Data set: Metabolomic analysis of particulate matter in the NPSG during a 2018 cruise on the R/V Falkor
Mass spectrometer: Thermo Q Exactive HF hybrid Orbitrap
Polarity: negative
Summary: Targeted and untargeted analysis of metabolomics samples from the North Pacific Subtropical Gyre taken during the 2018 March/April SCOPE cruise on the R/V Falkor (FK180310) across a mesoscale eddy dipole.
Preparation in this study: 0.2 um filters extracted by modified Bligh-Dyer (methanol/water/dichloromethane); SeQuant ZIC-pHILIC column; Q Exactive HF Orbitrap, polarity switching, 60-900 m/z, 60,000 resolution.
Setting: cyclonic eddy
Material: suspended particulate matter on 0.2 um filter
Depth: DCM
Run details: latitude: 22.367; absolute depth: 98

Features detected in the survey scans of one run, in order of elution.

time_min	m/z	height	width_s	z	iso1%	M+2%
4.08	215.165	1.3e5	11	-	-	-
4.08	135.097	1.2e5	14	-	-	-
4.08	562.875	1.1e5	11	-	-	-
4.08	343.176	9.9e4	8	-	-	-
4.10	169.086	1.3e5	11	-	-	-
4.10	162.066	1.2e5	10	-	-	-
4.10	139.075	1.1e5	9	-	-	-
4.13	229.108	2.4e5	29	-	-	-
4.13	311.169	2.0e5	10	-	-	-
4.13	251.079	1.6e5	17	-	-	-
4.13	228.932	1.2e5	14	-	-	-
4.13	167.071	8.0e4	14	-	-	-
4.15	82.029	4.8e5	5	-	-	-
4.15	82.040	4.5e5	4	-	-	-
4.15	329.161	1.7e5	71	-	-	-
4.15	83.049	1.6e5	51	-	-	-
4.15	108.019	1.5e5	11	-	-	-
4.15	125.060	1.1e5	26	-	-	-
4.16	227.324	2.0e5	29	-	-	-
4.18	61.004	2.4e5	47	-	-	-
4.18	277.166	1.8e5	27	-	-	-
4.18	180.957	1.1e5	16	-	-	-
4.19	180.090	1.2e5	5	-	-	-
4.19	117.055	1.1e5	21	-	-	-
4.19	183.066	1.1e5	13	-	-	-
4.19	185.045	9.9e4	6	-	-	-
4.21	61.023	1.3e5	8	-	-	-
4.22	161.045	1.5e5	37	-	-	-
4.24	61.011	1.3e5	8	-	-	-
4.24	191.092	1.3e5	28	-	-	-
4.28	60.869	5.7e5	13	-	-	-
4.28	130.040	4.8e5	7	-	-	-
4.28	118.040	4.8e5	5	-	-	-
4.28	105.045	4.6e5	4	-	-	-
4.28	120.056	4.5e5	5	-	-	-
4.28	171.067	4.4e5	4	-	-	-
4.28	131.035	3.4e5	5	-	-	-
4.28	157.051	3.4e5	6	-	-	-
4.28	123.055	3.4e5	6	-	-	-
4.28	134.035	3.1e5	8	-	-	-
4.28	133.051	2.5e5	14	-	-	-
4.28	147.066	2.2e5	7	-	-	-
4.28	146.071	2.2e5	10	-	-	-
4.28	124.051	2.1e5	6	-	-	-
4.28	198.078	1.8e5	27	-	-	-
4.28	144.056	1.4e5	16	-	-	-
4.28	203.056	1.1e5	16	-	-	-
4.28	96.056	1.1e5	5	-	-	-
4.28	283.119	9.9e4	11	-	-	-
4.30	65.013	5.8e5	5	-	-	-
4.30	92.024	4.4e5	4	-	-	-
4.30	163.062	2.8e5	8	-	-	-
4.30	95.024	2.5e5	9	-	-	-
4.30	186.078	2.1e5	11	-	-	-
4.30	299.114	1.2e5	19	-	-	-
4.30	153.091	1.1e5	6	-	-	-
4.30	293.125	1.1e5	19	-	-	-
4.31	164.071	3.5e5	19	-	-	-
4.33	227.327	2.3e5	26	-	-	-
4.34	299.150	1.3e5	19	-	-	-
4.36	60.967	5.8e5	16	-	-	-
4.36	165.019	1.1e5	8	-	-	-
4.36	205.108	1.1e5	15	-	-	-
4.36	122.060	7.8e4	9	-	-	-
4.37	405.213	1.5e5	22	-	-	-
4.37	125.060	9.5e4	14	-	-	-
4.39	61.017	6.1e5	5	-	-	-
4.39	61.009	1.9e5	34	-	-	-
4.39	301.129	1.9e5	37	-	-	-
4.39	228.932	1.1e5	7	-	-	-
4.40	60.974	1.7e5	26	-	-	-
4.40	84.008	1.6e5	16	-	-	-
4.40	359.172	1.2e5	16	-	-	-
4.40	247.082	1.2e5	23	-	-	-
4.40	393.213	1.1e5	21	-	-	-
4.40	96.056	9.2e4	7	-	-	-
4.40	213.113	7.5e4	7	-	-	-
4.42	111.019	2.8e5	20	-	-	-
4.42	293.161	1.0e5	9	-	-	-
4.44	125.035	1.4e5	11	-	-	-
4.44	124.998	1.2e5	25	-	-	-
4.44	215.165	1.1e5	11	-	-	-
4.45	101.023	1.9e5	70	-	-	-
4.45	60.016	1.6e5	7	-	-	-
4.45	301.166	1.2e5	19	-	-	-
4.45	157.086	1.1e5	10	-	-	-
4.45	215.129	9.5e4	6	-	-	-
4.47	60.870	6.1e5	13	-	-	-
4.47	111.044	1.3e5	28	-	-	-
4.47	229.072	9.0e4	8	-	-	-
4.47	188.939	9.0e4	14	-	-	-
4.48	239.140	1.3e5	7	-	-	-
4.48	349.187	1.3e5	21	-	-	-
4.51	61.998	1.9e5	15	-	-	-
4.51	157.015	1.1e5	12	-	-	-
4.51	167.071	1.0e5	11	-	-	-
4.53	61.009	2.2e5	16	-	-	-
4.53	231.124	1.5e5	41	-	-	-
4.54	329.161	1.3e5	21	-	-	-
4.54	205.108	9.8e4	9	-	-	-
4.54	180.957	8.8e4	7	-	-	-
4.56	61.017	6.1e5	15	-	-	-
4.56	293.125	1.1e5	6	-	-	-
4.57	65.013	5.3e5	6	-	-	-
4.57	92.024	4.5e5	6	-	-	-
4.57	148.051	4.3e5	6	-	-	-
4.57	82.040	4.0e5	19	-	-	-
4.57	123.055	3.5e5	13	-	-	-
4.57	68.013	3.5e5	7	-	-	-
4.57	163.062	3.3e5	6	-	-	-
4.57	111.055	2.7e5	12	-	-	-
4.57	107.024	2.3e5	11	-	-	-
4.57	138.066	2.0e5	8	-	-	-
4.57	122.035	2.0e5	13	-	-	-
4.57	99.019	1.5e5	14	-	-	-
4.57	61.024	1.5e5	6	-	-	-
4.57	124.051	1.5e5	14	-	-	-
4.59	103.039	1.4e5	71	-	-	-
4.59	63.991	1.3e5	6	-	-	-
4.60	114.935	5.9e5	28	-	-	-
4.60	125.035	1.7e5	8	-	-	-
4.60	319.140	1.4e5	27	-	-	-
4.60	100.039	1.3e5	18	-	-	-
4.60	215.129	1.1e5	10	-	-	-
4.62	61.008	1.5e5	16	-	-	-
4.65	213.073	1.1e5	10	-	-	-
4.66	60.974	1.7e5	65	-	-	-
4.66	80.916	1.1e5	9	-	-	-
4.66	393.214	1.0e5	8	-	-	-
4.68	120.056	4.7e5	5	-	-	-
4.68	130.040	4.3e5	4	-	-	-
4.68	121.051	3.9e5	5	-	-	-
4.68	107.043	2.9e5	10	-	-	-
4.68	133.051	2.1e5	6	-	-	-
4.68	147.066	1.3e5	6	-	-	-
4.69	61.027	2.5e5	21	-	-	-
4.71	149.994	2.5e5	111	-	-	-
4.71	84.008	1.5e5	26	-	-	-
4.71	235.954	1.4e5	18	-	-	-
4.73	215.837	1.5e5	14	-	-	-
4.74	405.213	9.1e4	6	-	-	-
4.76	135.030	5.3e5	16	-	-	-
4.79	61.009	1.6e5	27	-	-	-
4.79	168.004	1.3e5	6	-	-	-
4.79	60.975	1.1e5	6	-	-	-
4.80	61.008	1.7e5	28	-	-	-
4.80	111.055	1.2e5	5	-	-	-
4.80	215.165	1.1e5	19	-	-	-
4.82	329.161	1.6e5	5	-	-	-
4.82	299.150	1.1e5	24	-	-	-
4.83	200.173	1.6e5	14	-	-	-
4.85	290.133	1.2e5	5	-	-	-
4.85	389.183	1.0e5	15	-	-	-
4.85	215.074	9.9e4	9	-	-	-
4.86	60.981	6.2e5	5	-	-	-
4.86	114.935	5.3e5	25	-	-	-
4.86	226.083	1.7e5	16	-	-	-
4.86	285.135	1.3e5	13	-	-	-
4.88	68.013	2.2e5	9	-	-	-
4.88	137.940	1.6e5	9	-	-	-
4.88	199.134	1.4e5	25	-	-	-
4.89	227.324	2.0e5	42	-	-	-
4.91	61.005	1.8e5	11	-	-	-
4.91	169.086	1.6e5	25	-	-	-
4.91	117.055	1.4e5	20	-	-	-
4.91	162.959	9.9e4	10	-	-	-
4.92	122.966	1.2e5	37	-	-	-
4.94	61.027	2.6e5	10	-	-	-
4.94	311.169	1.2e5	10	-	-	-
4.95	60.967	6.6e5	14	-	-	-
4.97	319.140	1.1e5	5	-	-	-
4.98	60.957	3.1e5	32	-	-	-
4.98	167.071	8.1e4	16	-	-	-
5.00	61.017	4.5e5	7	-	-	-
5.00	131.035	3.6e5	5	-	-	-
5.00	118.040	2.8e5	5	-	-	-
5.00	162.959	1.2e5	26	-	-	-
5.01	79.956	1.6e5	20	-	-	-
5.01	231.124	1.2e5	12	-	-	-
5.03	60.979	1.3e5	13	-	-	-
5.04	61.017	5.2e5	6	-	-	-
5.04	61.027	2.4e5	14	-	-	-
5.04	249.098	1.7e5	10	-	-	-
5.04	203.056	9.3e4	5	-	-	-
5.06	83.049	1.3e5	15	-	-	-
5.06	117.055	1.1e5	27	-	-	-
5.06	239.140	8.2e4	5	-	-	-
5.07	146.965	1.5e5	10	-	-	-
5.10	82.029	5.2e5	10	-	-	-
5.10	68.013	4.7e5	4	-	-	-
5.10	92.024	4.7e5	5	-	-	-
5.10	65.997	3.6e5	9	-	-	-
5.10	95.024	2.3e5	12	-	-	-
5.10	99.019	1.7e5	4	-	-	-
5.10	125.035	1.6e5	5	-	-	-
5.10	108.056	1.0e5	10	-	-	-
5.10	123.044	1.0e5	25	-	-	-
5.12	82.040	5.3e5	5	-	-	-
5.12	65.013	4.7e5	6	-	-	-
5.12	105.045	4.4e5	5	-	-	-
5.12	120.056	3.9e5	5	-	-	-
5.12	134.035	3.6e5	5	-	-	-
5.12	148.051	3.4e5	5	-	-	-
5.12	171.067	3.3e5	5	-	-	-
5.12	157.051	3.3e5	4	-	-	-
5.12	130.040	3.2e5	16	-	-	-
5.12	136.051	3.0e5	5	-	-	-
5.12	118.040	2.9e5	7	-	-	-
5.12	131.035	2.9e5	5	-	-	-
5.12	163.062	2.7e5	5	-	-	-
5.12	124.051	2.5e5	5	-	-	-
5.12	150.066	2.5e5	5	-	-	-
5.12	111.055	2.3e5	13	-	-	-
5.12	107.024	2.2e5	15	-	-	-
5.12	110.035	2.2e5	19	-	-	-
5.12	96.056	1.6e5	6	-	-	-
5.12	111.019	1.3e5	26	-	-	-
5.13	147.066	2.2e5	5	-	-	-
5.13	171.138	1.7e5	15	-	-	-
5.13	153.091	1.2e5	6	-	-	-
5.13	183.066	1.0e5	8	-	-	-
5.13	357.192	9.1e4	15	-	-	-
5.13	188.939	8.2e4	7	-	-	-
5.15	60.869	5.5e5	7	-	-	-
5.15	199.061	8.5e4	5	-	-	-
5.16	60.974	1.8e5	27	-	-	-
5.16	447.224	1.0e5	10	-	-	-
5.16	167.071	1.0e5	8	-	-	-
5.16	78.966	8.2e4	7	-	-	-
5.18	61.002	6.3e5	6	-	-	-
5.18	152.001	1.9e5	18	-	-	-
5.18	61.009	1.6e5	31	-	-	-
5.18	127.075	8.9e4	7	-	-	-
5.18	259.082	7.8e4	6	-	-	-
5.20	130.086	4.9e5	23	-	-	-
5.20	363.166	1.8e5	100	-	-	-
5.20	293.161	1.5e5	64	-	-	-
5.20	290.133	1.5e5	82	-	-	-
5.20	319.140	1.5e5	14	-	-	-
5.21	123.055	3.1e5	8	-	-	-
5.21	186.078	2.5e5	7	-	-	-
5.21	138.066	2.3e5	9	-	-	-
5.21	99.019	1.5e5	7	-	-	-
5.21	97.040	1.4e5	6	-	-	-
5.21	108.019	1.4e5	23	-	-	-
5.21	162.066	1.4e5	16	-	-	-
5.21	203.056	9.7e4	11	-	-	-
5.21	283.119	9.6e4	17	-	-	-
5.21	313.130	8.6e4	4	-	-	-
5.23	60.869	5.7e5	4	-	-	-
5.23	121.051	4.0e5	7	-	-	-
5.23	65.013	3.9e5	6	-	-	-
5.23	146.071	1.9e5	11	-	-	-
5.23	125.035	1.4e5	8	-	-	-
5.23	228.932	1.2e5	6	-	-	-
5.23	199.134	1.1e5	11	-	-	-
5.23	139.075	1.1e5	16	-	-	-
5.23	100.039	1.0e5	48	-	-	-
5.23	189.040	7.3e4	8	-	-	-
5.26	140.965	1.4e5	23	-	-	-
5.26	325.185	1.4e5	8	-	-	-
5.26	157.015	1.1e5	11	-	-	-
5.26	409.208	8.2e4	11	-	-	-
5.29	227.322	1.8e5	23	-	-	-
5.29	150.055	1.0e5	29	-	-	-
5.29	213.073	1.0e5	8	-	-	-
5.29	96.984	9.2e4	15	-	-	-
5.29	193.071	8.1e4	13	-	-	-
5.30	124.998	1.7e5	19	-	-	-
5.30	84.008	1.4e5	39	-	-	-
5.30	299.114	1.4e5	17	-	-	-
5.30	185.118	1.1e5	32	-	-	-
5.30	125.060	8.3e4	8	-	-	-
5.30	349.151	7.5e4	6	-	-	-
5.32	333.156	5.1e5	90	-	-	-
5.33	63.999	1.5e5	9	-	-	-
5.35	205.159	1.2e5	14	-	-	-
5.35	359.172	9.7e4	8	-	-	-
5.35	225.113	9.4e4	12	-	-	-
5.36	61.002	6.1e5	7	-	-	-
5.36	60.869	5.1e5	7	-	-	-
5.36	115.033	1.1e5	4	-	-	-
5.38	321.156	1.0e5	15	-	-	-
5.38	206.075	7.6e4	8	-	-	-
5.39	60.959	1.7e5	14	-	-	-
5.39	215.165	1.4e5	39	-	-	-
5.41	155.070	2.8e5	27	-	-	-
5.41	165.019	1.2e5	33	-	-	-
5.41	140.985	1.1e5	11	-	-	-
5.42	257.103	2.8e5	56	-	-	-
5.44	60.977	2.2e5	35	-	-	-
5.44	393.214	1.7e5	29	-	-	-
5.44	61.008	1.6e5	37	-	-	-
5.44	199.061	8.7e4	11	-	-	-
5.44	220.091	8.6e4	11	-	-	-
5.44	169.098	8.1e4	8	-	-	-
5.44	125.060	7.6e4	7	-	-	-
5.46	293.125	1.4e5	68	-	-	-
5.46	274.138	8.2e4	10	-	-	-
5.46	403.197	8.0e4	8	-	-	-
5.46	214.080	7.3e4	8	-	-	-
5.47	205.108	1.7e5	85	-	-	-
5.47	199.133	1.4e5	33	-	-	-
5.47	311.169	1.2e5	14	-	-	-
5.49	287.114	1.9e5	75	-	-	-
5.49	189.040	8.8e4	7	-	-	-
5.50	61.004	2.0e5	30	-	-	-
5.50	227.325	1.8e5	18	-	-	-
5.50	200.173	1.4e5	37	-	-	-
5.50	334.159	1.0e5	31	-	-	-
5.52	373.187	1.5e5	24	-	-	-
5.53	243.087	1.6e5	66	-	-	-
5.53	185.118	9.5e4	6	-	-	-
5.55	61.010	1.7e5	18	-	-	-
5.55	60.975	1.6e5	49	-	-	-
5.55	239.140	1.2e5	39	-	-	-
5.55	407.193	1.2e5	5	-	-	-
5.55	318.164	1.0e5	20	-	-	-
5.55	433.244	9.9e4	5	-	-	-
5.55	249.134	7.3e4	7	-	-	-
5.56	241.108	2.3e5	54	-	-	-
5.56	163.062	2.3e5	10	-	-	-
5.56	193.071	9.8e4	14	-	-	-
5.58	82.040	5.2e5	5	-	-	-
5.58	82.029	4.3e5	5	-	-	-
5.58	123.055	4.1e5	5	-	-	-
5.58	148.051	3.9e5	5	-	-	-
5.58	92.024	3.8e5	5	-	-	-
5.58	150.066	3.8e5	4	-	-	-
5.58	136.051	3.6e5	11	-	-	-
5.58	81.045	3.2e5	5	-	-	-
5.58	131.083	2.4e5	17	-	-	-
5.58	95.024	2.1e5	13	-	-	-
5.58	122.035	1.9e5	13	-	-	-
5.58	191.092	1.7e5	7	-	-	-
5.58	147.066	1.6e5	7	-	-	-
5.58	99.019	1.4e5	7	-	-	-
5.58	144.056	1.4e5	19	-	-	-
5.58	125.035	1.3e5	6	-	-	-
5.58	449.240	1.3e5	25	-	-	-
5.58	287.150	1.3e5	5	-	-	-
5.58	96.056	1.2e5	6	-	-	-
5.58	191.056	1.1e5	23	-	-	-
5.58	151.039	9.8e4	17	-	-	-
5.58	255.087	7.4e4	12	-	-	-
5.59	61.017	4.7e5	15	-	-	-
5.59	375.203	2.7e5	88	-	-	-
5.59	278.133	2.2e5	90	-	-	-
5.59	283.119	1.3e5	17	-	-	-
5.59	198.078	7.4e4	10	-	-	-
5.61	87.008	4.0e5	6	-	-	-
5.61	217.072	1.8e5	103	-	-	-
5.61	357.192	1.0e5	12	-	-	-
5.61	213.073	9.5e4	10	-	-	-
5.61	127.075	9.4e4	4	-	-	-
5.61	206.075	8.7e4	7	-	-	-
5.62	365.182	1.2e5	14	-	-	-
5.62	169.098	1.0e5	14	-	-	-
5.64	275.114	3.8e5	81	-	-	-
5.64	127.039	3.5e5	120	-	-	-
5.64	329.161	1.6e5	79	-	-	-
5.64	243.160	9.2e4	7	-	-	-
5.65	60.870	5.6e5	7	-	-	-
5.65	139.075	8.9e4	12	-	-	-
5.68	87.008	4.6e5	12	-	-	-
5.68	60.957	1.9e5	10	-	-	-
5.68	61.027	1.8e5	6	-	-	-
5.68	266.090	1.6e5	21	-	-	-
5.68	409.208	1.0e5	17	-	-	-
5.68	447.224	1.0e5	14	-	-	-
5.70	60.983	6.5e5	5	-	-	-
5.70	285.135	1.7e5	34	-	-	-
5.70	153.091	9.5e4	19	-	-	-
5.70	213.113	8.5e4	15	-	-	-
5.70	178.079	7.2e4	9	-	-	-
5.71	357.156	1.1e5	19	-	-	-
5.71	311.169	9.9e4	10	-	-	-
5.71	292.149	9.4e4	6	-	-	-
5.73	349.187	1.9e5	26	-	-	-
5.73	261.135	1.7e5	98	-	-	-
5.73	189.113	1.1e5	40	-	-	-
5.73	123.044	1.1e5	23	-	-	-
5.73	139.050	1.0e5	7	-	-	-
5.74	347.171	3.3e5	84	-	-	-
5.74	235.082	2.1e5	91	-	-	-
5.74	301.166	1.5e5	106	-	-	-
5.74	351.167	1.1e5	21	-	-	-
5.74	93.008	9.6e4	11	-	-	-
5.74	334.160	7.7e4	20	-	-	-
5.74	102.055	7.7e4	6	-	-	-
5.74	189.040	7.5e4	10	-	-	-
5.76	235.119	4.1e5	132	-	-	-
5.76	274.138	1.2e5	23	-	-	-
5.76	214.080	8.9e4	6	-	-	-
5.77	259.082	1.1e5	16	-	-	-
5.79	331.177	2.1e5	49	-	-	-
5.79	277.166	2.1e5	43	-	-	-
5.79	146.071	1.3e5	23	-	-	-
5.79	216.095	1.1e5	17	-	-	-
5.79	125.060	1.0e5	21	-	-	-
